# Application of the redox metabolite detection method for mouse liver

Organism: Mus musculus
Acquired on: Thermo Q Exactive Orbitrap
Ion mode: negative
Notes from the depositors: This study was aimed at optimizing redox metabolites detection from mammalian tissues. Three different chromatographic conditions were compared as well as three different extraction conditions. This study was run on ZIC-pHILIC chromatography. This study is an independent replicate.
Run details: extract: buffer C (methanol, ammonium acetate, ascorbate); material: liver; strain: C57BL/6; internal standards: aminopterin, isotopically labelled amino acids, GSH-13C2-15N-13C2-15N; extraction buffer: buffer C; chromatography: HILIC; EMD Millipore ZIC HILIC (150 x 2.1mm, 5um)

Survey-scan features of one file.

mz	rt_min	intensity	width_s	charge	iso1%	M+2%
246.057	8.03	2.3e4	12	-	-	-
315.525	8.03	2.3e4	7	-	-	-
236.174	8.03	2.2e4	3	-	-	-
102.056	8.05	9.9e4	32	-	-	-
173.093	8.05	9.8e4	17	-	-	-
321.044	8.05	7.5e4	15	1	6	-
187.022	8.05	5.8e4	18	-	-	-
255.822	8.05	3.9e4	8	-	-	-
194.986	8.05	3.7e4	11	-	-	-
345.068	8.05	3.2e4	11	-	-	-
74.962	8.05	2.5e4	6	-	-	-
163.077	8.05	2.2e4	14	-	-	-
268.018	8.05	2.1e4	6	-	-	-
323.060	8.07	8.4e4	11	-	-	-
134.865	8.08	1.7e5	44	-	-	-
192.988	8.08	1.1e5	11	-	-	-
281.051	8.08	1.1e5	12	-	-	-
226.012	8.08	1.1e5	29	-	-	-
311.062	8.08	9.8e4	12	1	15	-
180.991	8.08	6.7e4	15	-	-	-
239.004	8.08	6.6e4	10	-	-	-
162.839	8.08	6.0e4	21	-	-	-
135.024	8.08	5.6e4	9	-	-	-
441.073	8.08	5.1e4	9	-	-	-
293.049	8.08	5.0e4	12	-	-	-
257.819	8.08	4.3e4	15	-	-	-
228.009	8.08	4.1e4	10	-	-	-
280.056	8.08	3.6e4	11	-	-	-
201.802	8.08	3.4e4	20	-	-	-
182.988	8.08	2.4e4	17	-	-	-
109.041	8.08	2.2e4	8	-	-	-
378.098	8.10	3.7e4	11	-	-	-
210.983	8.10	9.0e4	35	-	-	-
216.993	8.10	4.4e4	18	-	-	-
303.002	8.10	4.1e4	9	-	-	-
96.985	8.10	3.4e4	162	-	-	-
229.000	8.10	2.9e4	14	-	-	-
183.139	8.10	2.9e4	9	-	-	-
268.050	8.10	2.7e4	5	-	-	-
202.083	8.10	2.5e4	17	-	-	-
287.039	8.10	2.5e4	8	-	-	-
214.971	8.10	2.1e4	6	-	-	-
253.145	8.10	2.1e4	6	-	-	-
403.062	8.10	2.0e4	9	-	-	-
214.996	8.13	9.0e4	20	-	-	-
323.079	8.13	3.9e4	23	-	-	-
315.057	8.13	3.8e4	8	-	-	-
170.833	8.13	3.2e4	11	-	-	-
328.061	8.13	3.2e4	14	-	-	-
405.097	8.13	2.9e4	15	-	-	-
330.919	8.13	2.8e4	3	-	-	-
162.958	8.13	2.5e4	11	-	-	-
379.050	8.13	2.1e4	11	-	-	-
157.037	8.15	1.3e5	21	-	-	-
157.012	8.15	5.2e4	18	-	-	-
165.997	8.15	3.9e4	6	-	-	-
208.935	8.15	3.3e4	14	-	-	-
127.040	8.15	3.1e4	137	-	-	-
123.009	8.15	2.4e4	27	-	-	-
202.973	8.15	2.3e4	11	-	-	-
145.087	8.15	2.1e4	11	-	-	-
180.926	8.15	2.1e4	8	-	-	-
245.007	8.15	2.1e4	11	-	-	-
197.155	8.15	2.0e4	8	-	-	-
145.020	8.18	4.7e4	9	-	-	-
267.025	8.18	4.4e4	14	-	-	-
213.143	8.18	3.3e4	18	-	-	-
86.025	8.18	2.1e4	8	-	-	-
147.018	8.20	7.6e4	17	-	-	-
221.182	8.20	2.9e4	5	-	-	-
291.036	8.23	4.5e4	12	-	-	-
616.047	8.23	4.4e4	12	-	-	-
198.954	8.23	3.6e4	23	-	-	-
162.093	8.23	2.9e4	21	-	-	-
179.019	8.23	2.8e4	11	-	-	-
163.077	8.23	2.4e4	18	-	-	-
96.009	8.23	2.2e4	6	-	-	-
638.028	8.23	2.2e4	9	-	-	-
594.063	8.25	1.7e5	11	1	20	-
123.902	8.25	1.2e5	80	-	-	-
337.042	8.25	1.0e5	16	-	-	-
319.031	8.25	4.8e4	13	-	-	-
203.054	8.25	3.2e4	12	-	-	-
852.151	8.25	2.9e4	9	-	-	-
93.001	8.25	2.8e4	50	-	-	-
97.004	8.25	2.3e4	9	-	-	-
74.994	8.25	2.3e4	29	-	-	-
156.943	8.28	5.5e4	26	-	-	-
122.968	8.28	4.9e4	24	-	-	-
274.130	8.28	3.7e4	9	-	-	-
222.915	8.28	3.5e4	9	-	-	-
206.950	8.28	2.6e4	21	-	-	-
145.062	8.28	2.4e4	15	-	-	-
90.971	8.30	1.7e5	146	-	-	-
116.072	8.30	1.6e5	21	-	-	-
144.006	8.30	1.2e5	21	-	-	-
199.001	8.30	6.4e4	14	-	-	-
188.939	8.30	4.6e4	23	-	-	-
191.039	8.30	4.6e4	23	-	-	-
386.035	8.30	2.0e4	15	-	-	-
